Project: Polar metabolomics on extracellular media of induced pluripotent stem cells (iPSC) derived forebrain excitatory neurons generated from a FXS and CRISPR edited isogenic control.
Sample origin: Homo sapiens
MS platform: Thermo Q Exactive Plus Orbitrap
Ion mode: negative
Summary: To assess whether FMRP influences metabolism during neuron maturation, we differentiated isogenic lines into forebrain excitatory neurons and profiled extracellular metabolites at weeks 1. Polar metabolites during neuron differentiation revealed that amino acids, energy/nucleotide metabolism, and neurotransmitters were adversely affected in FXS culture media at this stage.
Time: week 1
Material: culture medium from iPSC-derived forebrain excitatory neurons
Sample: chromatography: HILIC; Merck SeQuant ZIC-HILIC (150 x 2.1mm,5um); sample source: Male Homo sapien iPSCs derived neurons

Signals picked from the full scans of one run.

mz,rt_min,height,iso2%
153.066,0.45,5.0e4,-
167.045,0.45,4.4e4,-
165.019,0.45,4.3e4,-
106.043,0.47,9.7e4,-
162.041,0.47,5.9e4,-
201.041,0.47,5.9e4,-
134.059,0.47,5.8e4,-
127.014,0.47,5.8e4,-
124.059,0.47,5.8e4,-
192.088,0.47,5.8e4,-
112.003,0.47,5.3e4,-
96.019,0.47,4.8e4,-
106.004,0.47,4.6e4,-
166.025,0.47,4.4e4,-
214.092,0.47,4.0e4,-
142.061,0.47,3.3e4,-
286.106,0.47,3.2e4,-
137.054,0.50,7.3e4,-
125.054,0.50,5.7e4,-
123.038,0.50,5.5e4,-
178.081,0.50,5.4e4,-
175.025,0.50,4.8e4,-
108.027,0.50,4.7e4,-
85.039,0.50,4.7e4,-
175.098,0.50,4.7e4,-
71.012,0.50,4.6e4,-
151.014,0.50,4.6e4,-
72.008,0.50,4.5e4,-
163.025,0.50,3.9e4,-
121.029,0.52,2.0e5,-
204.052,0.52,5.6e4,-
94.037,0.52,4.5e4,-
119.975,0.52,3.8e4,-
227.057,0.52,3.1e4,-
157.086,0.57,5.3e4,-
191.118,0.57,5.1e4,-
192.041,0.57,4.2e4,-
161.035,0.57,3.4e4,-
163.025,0.59,5.1e4,-
103.029,0.59,4.8e4,-
151.039,0.59,3.3e4,-
134.046,0.62,2.3e5,-
117.020,0.62,2.3e5,-
179.093,0.62,4.4e4,-
198.042,0.62,3.9e4,-
167.045,0.62,3.6e4,-
156.031,0.62,3.1e4,-
199.098,0.64,5.8e4,-
168.077,0.64,5.1e4,-
164.890,0.64,4.1e4,-
203.076,0.64,3.7e4,-
167.107,0.67,3.5e4,-
83.032,0.71,7.4e4,-
120.032,0.71,6.5e4,-
107.060,0.71,6.4e4,-
127.014,0.71,6.4e4,-
84.044,0.71,5.4e4,-
175.098,0.71,4.8e4,-
214.092,0.71,4.7e4,-
185.154,0.71,4.6e4,-
191.118,0.71,4.5e4,-
71.013,0.71,4.2e4,-
182.056,0.71,4.1e4,-
112.014,0.71,4.1e4,-
197.046,0.71,3.8e4,-
232.120,0.71,3.7e4,-
240.108,0.71,3.3e4,-
143.082,0.71,3.2e4,-
266.080,0.71,3.1e4,-
225.053,0.71,3.1e4,-
235.083,0.71,3.0e4,-
147.075,0.74,5.4e4,-
208.062,0.74,4.7e4,-
151.014,0.74,4.6e4,-
134.059,0.74,4.3e4,-
178.025,0.74,3.5e4,-
112.003,0.76,5.1e4,-
120.043,0.76,3.7e4,-
192.088,0.79,7.1e4,-
176.065,0.79,5.6e4,-
173.065,0.79,4.7e4,-
188.065,0.79,4.7e4,-
185.070,0.79,4.4e4,-
211.062,0.79,4.0e4,-
211.082,0.79,3.6e4,-
93.019,0.79,3.6e4,-
143.070,0.79,3.3e4,-
229.092,0.79,3.1e4,-
163.070,0.81,4.7e4,-
172.957,0.84,5.5e4,-
117.020,0.86,2.4e5,-
153.066,0.86,7.0e4,-
123.038,0.86,6.9e4,-
174.086,0.86,6.7e4,-
174.030,0.86,6.1e4,-
186.067,0.86,6.0e4,-
171.030,0.86,5.6e4,-
160.087,0.86,5.5e4,-
182.056,0.86,5.4e4,-
188.046,0.86,5.0e4,-
228.053,0.86,4.8e4,-
281.128,0.86,3.1e4,-
248.115,0.86,2.9e4,-
130.929,0.88,5.2e4,-
72.008,0.88,5.2e4,-
85.003,0.88,5.0e4,-
221.058,0.88,3.0e4,-
122.966,0.91,6.8e4,-
198.042,0.91,3.9e4,-
185.154,0.93,4.3e4,-
134.046,0.96,2.1e5,-
112.984,0.96,4.3e4,-
94.037,0.98,5.3e4,-
125.054,1.01,3.4e4,-
211.062,1.01,3.3e4,-
126.055,1.01,3.2e4,-
92.013,1.03,6.2e4,-
199.098,1.03,5.9e4,-
167.045,1.03,5.6e4,-
123.038,1.03,5.3e4,-
163.025,1.03,4.0e4,-
85.998,1.03,4.0e4,-
228.100,1.03,3.6e4,-
136.998,1.05,6.1e4,-
248.973,1.05,4.7e4,-
217.109,1.05,4.0e4,-
134.046,1.08,2.1e5,-
197.058,1.08,1.1e5,-
84.019,1.08,1.1e5,-
164.057,1.08,9.8e4,-
220.084,1.08,8.2e4,-
217.084,1.08,7.9e4,-
175.098,1.08,7.4e4,-
145.059,1.08,6.8e4,-
179.093,1.08,6.5e4,-
141.020,1.08,6.3e4,-
160.087,1.08,6.3e4,-
199.081,1.08,6.2e4,-
192.089,1.08,6.0e4,-
110.071,1.08,5.9e4,-
204.052,1.08,5.8e4,-
194.057,1.08,5.5e4,-
224.057,1.08,5.4e4,-
174.086,1.08,5.4e4,-
178.081,1.08,5.4e4,-
147.075,1.08,5.4e4,-
173.065,1.08,5.3e4,-
163.070,1.08,5.3e4,-
175.025,1.08,5.1e4,-
185.057,1.08,4.9e4,-
148.014,1.08,4.8e4,-
93.019,1.08,4.8e4,-
152.038,1.08,4.5e4,-
238.093,1.08,4.3e4,-
96.019,1.08,3.8e4,-
247.095,1.08,3.6e4,-
165.066,1.08,3.4e4,-
258.111,1.08,3.4e4,-
242.116,1.08,3.3e4,-
242.080,1.08,3.3e4,-
229.092,1.08,3.2e4,-
234.063,1.08,3.1e4,-
174.030,1.10,6.2e4,-
83.032,1.10,4.8e4,-
188.065,1.10,4.7e4,-
192.041,1.10,4.7e4,-
143.070,1.10,4.7e4,-
190.081,1.10,4.4e4,-
181.072,1.10,4.0e4,-
195.052,1.10,3.8e4,-
85.039,1.13,4.7e4,-
134.059,1.15,4.9e4,-
160.014,1.15,3.5e4,-
220.147,1.15,3.1e4,-
106.043,1.18,7.9e4,-
207.052,1.18,4.3e4,-
126.055,1.18,3.2e4,-
166.025,1.22,3.4e4,-
185.154,1.25,4.3e4,-
143.070,1.25,4.1e4,-
117.020,1.27,2.3e5,-
73.016,1.27,1.0e5,-
106.036,1.27,8.7e4,-
124.059,1.27,6.1e4,-
188.046,1.27,5.4e4,-
178.025,1.27,3.3e4,-
129.018,1.30,1.4e5,-
124.014,1.30,7.3e4,-
125.071,1.30,7.1e4,-
194.057,1.30,5.7e4,-
175.098,1.30,5.5e4,-
93.019,1.30,5.2e4,-
99.055,1.30,5.2e4,-
127.014,1.30,5.1e4,-
83.032,1.30,5.1e4,-
112.003,1.30,5.0e4,-
152.038,1.30,4.9e4,-
182.056,1.30,4.9e4,-
134.059,1.30,4.8e4,-
168.077,1.30,4.7e4,-
